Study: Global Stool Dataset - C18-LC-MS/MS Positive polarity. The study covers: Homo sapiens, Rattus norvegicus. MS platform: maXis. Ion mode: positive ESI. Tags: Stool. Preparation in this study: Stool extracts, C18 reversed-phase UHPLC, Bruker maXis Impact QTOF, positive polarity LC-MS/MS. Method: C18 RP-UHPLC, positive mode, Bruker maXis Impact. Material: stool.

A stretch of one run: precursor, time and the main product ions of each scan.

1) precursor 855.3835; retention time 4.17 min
120.0806:16 126.0550:7 127.0867:7 136.0773:11 145.0510:7 155.0797:9 171.0823:7 173.0920:12 173.1286:10 189.0896:9 189.1238:8 192.0598:7 203.0652:17 214.1270:7 226.1185:19 229.1512:8 244.1290:29 246.1416:8 263.1295:8 274.1394:11 297.1902:10 300.1128:10 302.1621:9 314.1711:8 343.1957:100 344.1982:13 350.1324:30 366.1804:8 485.1986:14 487.2298:8 520.1580:7 529.2277:7 535.7606:10 738.3044:12 739.3049:8 855.3787:7

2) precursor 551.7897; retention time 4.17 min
110.0707:24 120.0829:78 129.1018:43 136.0748:29 141.1033:27 148.1113:24 150.0522:24 153.0694:28 155.0819:37 159.0922:60 165.0892:25 180.0990:41 183.1119:31 187.1066:29 195.1125:60 200.1387:38 201.1267:23 207.1162:23 211.1430:24 212.0992:23 217.0802:29 226.1234:23 229.1550:100 230.1607:29 240.1365:32 263.1074:23 263.1399:46 285.1247:25 302.1043:27 325.1861:34 326.2057:82 359.1623:27 374.6655:23 398.2863:23 430.2506:26 438.2292:40

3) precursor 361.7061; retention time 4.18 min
103.0550:4 110.0695:9 112.0760:3 120.0799:56 121.0824:4 128.1056:9 129.1018:100 130.1031:5 132.0999:4 134.0949:4 139.0866:8 155.1163:5 156.1078:5 173.1275:77 174.1310:7 184.1072:15 186.1262:3 198.1225:6 209.0907:42 210.0916:4 223.1526:5 226.1175:42 227.1092:6 229.1308:4 231.1465:7 233.1653:3 241.1333:4 244.1271:20 245.1304:4 251.1484:4 258.1587:9 276.1680:3 279.1673:7 304.1621:13 305.1691:3 356.1627:5

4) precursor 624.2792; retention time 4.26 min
120.0804:7 130.0626:3 132.1003:3 145.0602:2 173.0559:2 175.0863:4 201.1218:2 217.0951:2 234.1226:11 247.1279:3 260.0869:3 262.1175:4 282.1436:4 289.9427:3 331.1233:2 331.9525:3 351.9595:3 359.1716:3 393.9706:4 410.1999:3 415.9691:4 455.9847:4 475.9919:5 477.9887:8 525.2281:4 540.0031:16 541.0083:3 558.0145:6 596.2665:3 622.0277:100

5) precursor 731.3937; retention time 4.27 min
136.0738:34 159.0901:8 181.0962:8 183.1481:35 189.0844:7 199.1073:8 199.1778:7 201.1264:11 205.0963:10 205.1286:9 211.1417:54 212.1437:13 213.1211:8 215.1348:11 226.1156:8 229.1560:21 233.1281:45 234.1304:10 245.1123:91 246.1150:20 261.1222:100 262.1241:12 277.1561:10 324.2263:51 325.2311:12 356.1944:20 358.1962:32 374.2058:92 375.2090:17 418.1985:7 459.2947:36 460.2950:13 487.2899:68 488.2926:33 644.6469:7 731.3962:65

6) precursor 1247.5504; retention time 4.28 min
138.0550:48 144.0653:22 168.0644:16 186.0761:20 204.0869:49 215.1364:18 223.1438:13 234.1243:13 246.1652:22 262.1096:14 274.0917:28 292.1022:18 316.1032:15 359.1670:32 366.1372:46 410.1939:35 425.2773:18 439.1956:16 455.1254:14 525.2267:20 527.2921:14 555.2722:37 556.2734:15 592.2899:15 596.2640:17 654.2694:14 671.3188:17 672.3134:15 683.2891:19 944.4192:15 945.4152:20 976.4407:14 986.4434:96 987.4428:40 988.4460:25 1247.5442:100

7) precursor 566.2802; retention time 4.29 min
104.0522:9 110.0709:14 120.0795:100 121.0835:12 136.0739:8 143.1163:9 156.0755:63 161.0703:9 167.0911:8 171.1112:19 177.1009:23 187.1414:9 189.0679:13 195.0865:14 195.1116:7 196.0889:7 205.0952:17 209.1258:12 213.0965:58 216.0971:34 228.1336:6 229.1488:6 262.1166:15 263.1222:6 275.1132:7 294.1553:8 312.1626:30 315.1631:15 316.1625:6 317.1589:6 336.1319:7 388.2550:20 411.2307:12 414.2235:6 430.2402:7 453.2486:6

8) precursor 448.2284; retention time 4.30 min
93.0682:2 102.0529:3 103.0530:11 110.0696:2 120.0800:100 121.0836:12 128.0695:2 129.1011:49 130.0657:3 130.1040:5 155.0786:3 159.0897:3 181.0585:2 183.1488:3 190.0873:3 199.0722:2 217.0817:11 218.0804:2 224.0927:2 229.1526:27 230.1582:6 231.1093:2 231.1505:2 235.1057:10 245.0744:12 249.1210:2 250.1229:2 254.1494:2 259.1049:3 263.1016:6 269.0952:3 276.1668:11 277.1717:3 357.2465:5 392.1380:2 405.2169:2

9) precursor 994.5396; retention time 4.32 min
195.1114:3 227.1732:3 421.2775:2 574.2664:4 637.2784:2 671.3206:15 672.3230:5 768.3737:100 769.3763:38 770.3773:10 994.5391:18

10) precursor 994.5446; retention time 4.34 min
126.0546:2 195.1128:2 227.1748:3 421.2778:2 508.2399:3 574.2717:3 637.2814:2 671.3237:14 672.3260:7 768.3772:100 769.3793:38 770.3802:10 994.5430:19

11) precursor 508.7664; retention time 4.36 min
98.0594:30 110.0723:21 116.0676:17 118.0844:18 120.0792:62 121.0630:20 126.0531:25 136.0767:37 139.0877:18 148.1092:18 156.0779:22 159.0915:36 159.1099:22 185.0693:22 199.1809:100 200.1822:19 215.1410:29 217.0802:38 217.1337:22 218.1329:17 219.1484:18 226.1177:17 227.1702:34 229.1169:29 229.1568:34 249.0963:20 255.1013:20 258.1229:19 263.1378:24 371.1899:18 376.1785:25 383.1959:17 395.6839:51 412.1846:19 419.1915:19 502.2262:40

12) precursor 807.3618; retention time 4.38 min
110.0719:19 120.0811:34 130.0475:17 136.0750:100 183.1070:17 185.0949:21 187.1388:29 203.1015:37 203.1408:15 204.0874:19 207.0673:23 221.1111:52 229.1496:27 233.1615:16 234.1230:27 235.1053:18 237.1244:16 244.1295:25 245.1231:22 247.1727:16 255.0643:20 262.1148:23 265.1171:28 277.1545:17 293.1165:17 294.1205:16 311.1339:19 318.0797:17 343.2025:16 352.1947:16 359.1768:25 362.1768:21 608.7693:20 616.7755:32 659.2792:23 671.3336:15

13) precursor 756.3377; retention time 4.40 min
101.0708:12 120.0792:18 136.0752:100 137.0814:18 172.1085:12 175.0833:17 185.1625:11 186.0766:16 187.1074:15 187.1442:35 188.1469:17 201.1232:13 203.1030:12 212.1024:14 214.1233:12 215.1397:44 216.1435:19 229.1523:13 230.1290:13 231.1135:16 234.1237:39 244.1228:12 245.1120:40 246.1230:11 262.1141:29 265.1208:13 283.1306:29 316.1848:14 325.1867:12 327.1613:11 342.1654:13 373.1475:12 392.1952:15 505.2748:12 572.2764:12 637.2272:12

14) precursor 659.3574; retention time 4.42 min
120.0798:14 129.0648:8 129.1006:11 143.1168:8 147.0761:17 155.0806:7 157.0600:25 159.0779:15 171.1119:13 175.0707:23 185.0927:9 200.1051:11 215.1388:9 226.1552:29 228.0979:45 229.1545:100 230.1573:16 245.1282:9 246.1082:27 268.1288:14 286.1411:8 300.1561:7 305.1423:12 307.2111:8 313.1890:10 315.1292:13 325.2237:8 329.1808:12 333.1409:16 376.2219:14 394.2451:7 412.2530:13 472.2910:9 493.2892:16 592.3472:9 610.3535:10

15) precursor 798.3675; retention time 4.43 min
120.0791:5 121.0690:4 132.1016:5 136.0762:31 143.1168:5 156.0775:5 157.0962:7 173.0932:5 177.1030:8 185.0920:24 187.1447:9 197.1252:5 203.0629:6 204.0883:5 205.0979:7 215.1386:9 244.1287:5 247.1270:9 261.1259:7 262.1244:5 282.1085:11 300.1201:19 318.1303:6 334.1637:8 368.1608:5 369.1608:5 407.2210:6 413.2035:7 431.2133:100 432.2162:18 433.2155:8 463.1839:7 489.1609:5 594.2764:11 595.2796:5 798.3766:5

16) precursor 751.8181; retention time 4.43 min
102.0530:15 120.0787:36 155.0813:14 159.0946:22 166.0878:23 169.1318:29 182.0860:23 185.0911:16 187.1074:18 187.1447:100 202.0856:15 213.0847:25 215.1387:66 229.1535:23 230.1159:25 231.1124:23 244.1284:28 245.1158:64 248.1412:25 261.1297:16 263.1357:35 276.1315:20 284.1533:23 316.1829:16 326.1725:31 346.1855:20 358.1919:15 360.1895:29 373.1489:26 392.1727:18 465.7072:17 490.2303:15 585.2242:19 605.2689:16 722.2801:15 748.4382:16

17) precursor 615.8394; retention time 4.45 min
110.0696:7 120.0819:16 129.1011:17 130.0529:8 131.0809:20 136.0769:8 154.0219:8 157.0971:11 159.0766:14 171.0765:7 171.1128:14 177.0545:10 178.0582:8 183.1499:18 185.0920:16 189.0880:9 217.1295:8 226.1162:8 226.1550:20 229.1534:100 230.1570:19 233.1594:8 242.1468:7 244.1243:9 245.1250:10 246.1098:8 258.1440:18 263.1365:9 268.1303:13 286.1383:20 303.0858:38 304.0902:31 305.0924:23 357.2160:12 377.2308:7 472.2925:10

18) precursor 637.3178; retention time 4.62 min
112.0860:29 120.0801:87 136.0745:44 143.1175:65 145.0507:29 156.0767:48 159.0893:47 167.1135:32 169.0557:29 171.1110:55 173.0889:29 187.1070:37 187.1421:37 201.1216:33 207.1125:100 215.1395:71 226.1170:51 229.1531:39 233.1132:91 235.1078:91 239.1069:31 240.1321:54 258.1428:75 259.1491:31 263.1017:47 263.1365:40 264.1084:40 299.1352:31 344.1623:31 350.1399:69 356.1666:30 360.2021:33 380.1879:34 390.1511:32 407.1673:39 415.2020:31

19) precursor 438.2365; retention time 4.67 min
95.0603:23 107.0446:13 110.0717:12 120.0790:20 127.0836:13 133.0623:13 133.0824:12 137.0601:14 161.1025:16 162.0854:12 164.0737:14 177.1172:12 178.1269:17 180.1059:15 183.1454:12 188.0683:13 195.1216:12 207.1111:100 208.1143:12 226.1173:20 229.1288:12 235.1105:12 241.1304:13 243.1014:12 248.0770:14 252.0594:11 253.1238:13 271.1401:13 285.1242:17 301.1465:12 309.1645:11 313.1527:29 314.1594:81 315.1652:12 336.1366:16 438.2325:41

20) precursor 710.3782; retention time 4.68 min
120.0802:30 129.1021:3 147.0761:3 147.1134:4 197.1266:3 215.1365:3 217.1322:8 219.1483:55 220.1518:13 221.1487:3 233.1638:17 245.1269:3 247.1432:100 248.1468:15 258.1076:3 261.1583:13 300.1171:4 315.2037:3 360.2271:33 361.2284:8 371.2260:3 388.2551:4 397.1704:7 408.2259:3 408.7094:6 429.1612:6 457.2323:28 457.7360:15 460.1640:3 479.2967:5 480.2977:3 507.2899:5 517.2968:5 526.2127:6 557.2162:4 654.2673:6

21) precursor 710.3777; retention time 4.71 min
120.0803:40 129.1017:4 136.0748:5 147.1103:7 187.1423:9 215.1375:6 217.1317:11 219.1480:68 220.1516:8 233.1647:16 245.1245:7 247.1437:100 248.1470:20 260.1973:5 261.1571:8 300.1199:5 344.1947:4 360.2264:43 361.2298:13 371.2320:5 397.1715:9 408.2263:5 408.7075:9 409.2140:4 429.1592:4 457.2342:35 457.7361:8 458.2322:6 458.7366:5 479.2985:7 507.2943:5 526.2141:7 531.2651:4 543.2402:4 557.2137:4 654.2697:8

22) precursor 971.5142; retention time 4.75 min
138.0542:25 159.0916:26 173.0918:17 183.1124:16 203.1006:20 204.0869:38 213.1587:25 227.1083:18 228.1340:17 242.1120:17 256.1463:25 274.1409:26 282.1815:25 284.1414:23 366.1403:16 399.1654:52 471.2405:20 484.2764:36 485.2767:20 501.2324:16 513.2083:21 527.2205:21 582.3387:22 631.3460:18 644.3004:100 645.3024:59 646.3176:29 725.3635:22 751.4113:22 758.3484:32 759.3524:22 769.4202:54 770.4252:21 771.4326:21 854.4135:23 971.5132:95

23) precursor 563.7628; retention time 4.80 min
101.0718:4 110.0709:21 120.0805:18 136.0751:32 156.0763:4 162.1037:4 166.0616:8 174.0922:9 176.1060:4 177.0554:3 192.1003:20 193.0983:4 201.1225:6 207.1225:10 217.1331:5 219.1150:4 235.1179:35 236.1215:8 237.1230:100 238.1257:18 239.1283:4 257.1379:12 265.1186:14 283.1436:4 285.1354:13 286.1366:4 364.1755:5 382.1484:7 382.1849:11 383.1916:3 400.1598:17 401.1662:6 485.2488:6 497.2132:15 498.2191:4 513.2437:4

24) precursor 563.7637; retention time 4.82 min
101.0704:5 110.0708:26 120.0803:25 136.0750:33 137.0776:6 138.0650:5 166.0613:10 174.0929:6 176.1086:4 187.1407:4 192.1005:16 193.0983:7 207.1225:10 212.1170:6 217.1331:4 219.1098:4 219.1309:4 229.1195:4 229.1533:5 235.1178:37 236.1204:6 237.1228:100 238.1264:13 257.1387:14 263.1360:9 265.1179:16 266.1194:5 285.1324:12 343.1624:5 364.1751:7 382.1502:9 382.1855:9 400.1620:17 401.1680:6 497.2141:17 498.2186:6

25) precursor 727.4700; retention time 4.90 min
172.0717:71 183.1106:16 186.1218:27 199.1796:71 214.1190:25 226.1193:15 227.1747:73 231.1692:27 243.1437:24 253.2256:17 271.1389:97 281.2207:28 284.1953:29 285.1543:52 339.2003:30 353.2168:32 356.2282:32 367.1972:16 370.2441:25 384.2229:97 385.2248:15 398.2378:72 399.2404:17 452.2834:54 453.2868:15 469.3134:61 470.3113:25 480.2800:55 497.3067:100 498.3124:28 565.3684:19 582.3976:17 593.3667:21 610.3875:28 611.3954:15 727.4651:71

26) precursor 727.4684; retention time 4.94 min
110.0726:53 120.0788:56 162.1021:33 186.1243:49 187.1065:33 199.1830:42 204.0859:30 214.1192:38 214.1586:30 215.1364:39 227.1752:70 230.1611:64 237.1197:41 243.1380:56 244.1275:29 247.1144:29 251.1017:31 271.0592:29 271.1406:43 274.1590:29 285.1570:67 299.1355:43 351.0115:35 356.2327:32 384.2213:62 398.2424:80 452.2820:39 465.2061:35 469.3170:67 480.2822:51 497.3076:100 498.3103:31 527.2748:30 593.3723:29 611.4137:30 727.4589:35

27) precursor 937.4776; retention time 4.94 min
120.0805:67 127.0385:24 129.0974:20 136.0768:25 147.1085:19 171.1156:21 187.1437:25 188.1012:19 203.1047:30 208.0913:19 214.1651:20 216.0934:31 226.1130:26 237.1308:27 244.1258:42 245.1297:36 262.1127:27 273.1586:19 299.1388:25 301.1692:22 315.1653:25 317.1516:21 342.1696:26 366.1391:23 375.1963:28 418.2142:23 462.2021:21 470.2404:31 493.2558:21 506.2399:35 593.2628:20 608.2471:21 721.3300:24 820.3987:33 821.4286:20 937.4803:100

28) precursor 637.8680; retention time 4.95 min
120.0794:5 125.0719:5 136.0755:22 158.0923:6 159.0912:7 171.1480:17 175.1182:14 185.1649:7 195.1120:4 199.1445:15 199.1810:86 200.1824:12 213.1611:10 226.1136:5 227.1760:100 228.1785:18 230.1144:10 235.1422:6 249.1582:5 256.1444:11 263.1389:9 277.1535:5 281.2224:7 284.1420:12 312.2291:4 326.2434:39 327.2511:8 343.1641:4 344.1793:12 344.6827:4 376.2215:8 387.2029:11 388.2068:4 404.2210:8 425.3135:4 425.7102:6

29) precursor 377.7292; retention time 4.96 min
120.0817:3 126.0556:3 158.0978:2 169.1334:62 170.1362:9 171.1481:3 180.1016:2 184.0434:3 184.1380:7 189.0227:3 195.1142:3 197.1283:100 198.1308:7 199.1443:4 207.0305:3 225.0435:3 263.1404:13 264.1391:2 268.2000:3 279.1708:3 294.1812:8 295.1849:3 296.1972:61 297.1991:7 365.2523:4 367.2707:8

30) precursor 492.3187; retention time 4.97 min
120.0802:26 130.0854:15 156.0770:13 169.1331:17 170.0603:22 177.0553:13 180.1050:14 183.1509:18 188.0716:13 189.0231:14 207.0342:33 208.0348:15 212.1092:15 213.1622:14 214.1384:13 215.1371:14 229.1534:66 230.1580:17 233.1678:25 245.1302:14 252.1222:55 253.1254:19 254.1391:15 256.1320:20 261.1611:16 269.1261:14 286.1558:16 287.1464:14 323.1651:18 337.2528:26 373.1757:30 439.3682:100 440.3716:21 457.3769:43 475.3869:42 476.3977:17

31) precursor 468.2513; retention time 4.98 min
120.0805:2 156.0765:2 170.0609:5 212.1279:3 225.1398:4 270.1377:2 271.1453:5 285.1606:20 286.1628:7 299.1727:2 343.1663:20 344.1745:100 345.1772:25 346.1794:3 468.2499:8

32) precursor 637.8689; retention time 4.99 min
120.0783:22 125.0704:17 129.1046:18 136.0769:22 139.0391:17 159.0925:20 166.0885:31 170.0584:26 171.1496:19 173.0936:18 175.1214:27 183.1510:15 187.1425:20 191.1314:15 197.1107:18 199.1816:55 200.1837:25 201.1240:16 205.0966:16 215.1392:26 227.1758:100 229.1626:15 269.1264:16 271.0610:20 284.1390:22 285.1197:16 287.1566:21 301.1529:15 303.1791:15 306.1084:16 321.1810:16 326.1755:15 326.2414:26 341.1467:23 385.1899:19 461.3005:15

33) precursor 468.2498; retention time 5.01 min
95.0660:4 110.0710:9 111.0740:3 112.0868:3 115.0503:4 120.0799:9 130.0524:4 136.0802:6 137.0579:3 154.0973:3 156.0761:22 157.0844:4 170.0610:5 189.0766:4 198.1186:4 199.1818:4 225.1364:4 226.1508:3 233.0934:3 240.1194:4 271.1427:9 272.1500:4 281.1320:3 283.1491:5 284.1497:3 285.1602:28 299.1398:3 343.1655:22 344.1734:100 345.1758:22 346.1799:4 354.2392:3 422.2942:3 466.2864:9 466.3279:4 468.2505:3

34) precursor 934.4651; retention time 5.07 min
115.0845:6 120.0794:13 132.1011:6 138.0529:7 177.0999:7 198.1213:9 215.1393:6 226.1171:51 227.1177:7 229.1534:21 243.1451:9 327.1625:11 338.1339:7 340.1853:6 352.1656:13 355.1598:100 356.1635:21 357.1698:5 358.1970:9 373.1849:8 502.2274:23 559.2437:6 565.2957:6 578.2745:6 583.3061:81 584.3079:20 585.3079:5 678.3201:8 679.3299:5 689.2849:6 706.3175:49 707.3179:20 730.3709:15 836.4183:9 836.9141:9 934.4603:22

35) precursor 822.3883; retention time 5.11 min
102.0508:5 120.0808:10 143.1207:5 159.0916:6 163.0603:5 166.0860:7 167.0808:6 169.1304:7 181.0547:5 181.0960:10 185.0905:10 186.0938:7 209.0928:11 217.1321:20 229.1550:11 233.0943:11 237.0833:5 245.1271:12 246.1263:7 261.0885:5 263.1378:100 264.1413:17 271.0582:5 326.1670:6 328.1739:6 370.1955:5 374.1699:5 435.1653:6 462.2674:5 467.2251:6 497.2330:7 499.2484:7 505.2065:7 588.2971:7 691.8328:5 692.3476:7

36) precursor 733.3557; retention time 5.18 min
110.0723:5 120.0830:8 126.0558:21 127.0572:7 136.0745:12 138.0547:56 139.0556:5 144.0667:18 147.0797:5 166.0880:5 168.0648:41 175.0577:6 185.0873:5 186.0757:46 187.0763:5 204.0868:100 205.0895:18 211.1408:5 215.1374:7 216.0943:5 217.1324:5 222.0970:5 229.1523:13 235.1117:4 238.1441:5 266.1016:5 277.1167:5 286.1575:4 301.1560:5 302.1502:4 337.2515:8 338.2555:6 342.2152:5 343.1682:6 412.2863:12 494.2633:5

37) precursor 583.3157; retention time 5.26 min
120.0795:38 126.0577:25 136.0752:35 140.0822:25 156.0758:100 159.0911:66 160.0919:27 166.0878:51 169.0954:36 169.1324:29 170.0591:39 181.1012:46 205.0932:24 217.1387:25 227.0996:35 229.0949:22 233.1643:38 255.1463:67 261.1633:24 271.0568:28 272.1722:47 289.1444:26 293.1471:58 294.1718:22 295.1479:25 299.1369:30 313.1524:30 328.1551:26 359.2088:23 370.1673:25 458.2220:63 459.2251:36 502.3294:35 503.3326:30 504.3495:24 583.3155:81

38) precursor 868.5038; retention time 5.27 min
105.0520:2 120.0818:6 126.0561:2 129.1004:2 136.0739:3 143.1170:8 151.0387:2 155.1185:2 171.1143:2 174.0658:3 186.0751:2 204.0836:2 229.1556:2 235.1099:2 272.1669:2 284.1705:2 290.1487:2 299.1359:2 311.1704:2 321.1724:3 343.1592:3 362.1036:2 362.2065:2 378.1258:2 432.1949:2 459.2407:2 462.1632:2 470.2361:2 481.2786:2 540.2463:2 580.2690:2 605.3021:3 687.3375:2 696.2933:2 696.3510:2 868.5038:100

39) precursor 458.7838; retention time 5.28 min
110.0717:62 111.0742:8 124.0719:7 138.0634:12 138.0934:7 145.0467:8 155.1162:9 166.0862:7 178.1328:8 200.1398:17 205.1375:7 211.1438:8 221.1506:8 223.1555:20 229.1541:88 230.1575:13 233.1401:31 234.1213:10 234.1414:9 251.1501:20 256.1545:10 261.1348:12 279.1447:9 299.1302:7 330.1501:15 343.1637:7 346.2298:8 347.1815:39 348.1728:11 364.2337:10 365.1913:100 366.1941:20 367.2006:10 374.2165:12 392.2333:11 450.2795:7

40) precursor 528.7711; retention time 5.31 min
110.0742:7 119.0847:9 120.0811:9 126.0957:7 129.1012:7 145.0519:12 147.1145:9 148.0611:8 161.0976:10 162.1327:7 163.0625:7 166.0829:10 171.1198:8 180.1030:8 200.1463:7 203.1047:10 214.1016:8 231.1760:6 237.1295:7 251.1043:9 254.1201:7 255.2131:14 269.1270:8 272.1754:11 300.1770:7 344.1713:7 377.1762:7 400.1487:7 416.3546:21 457.2042:11 457.7124:7 459.2238:7 474.2274:7 494.3800:9 519.7662:34 528.7715:100
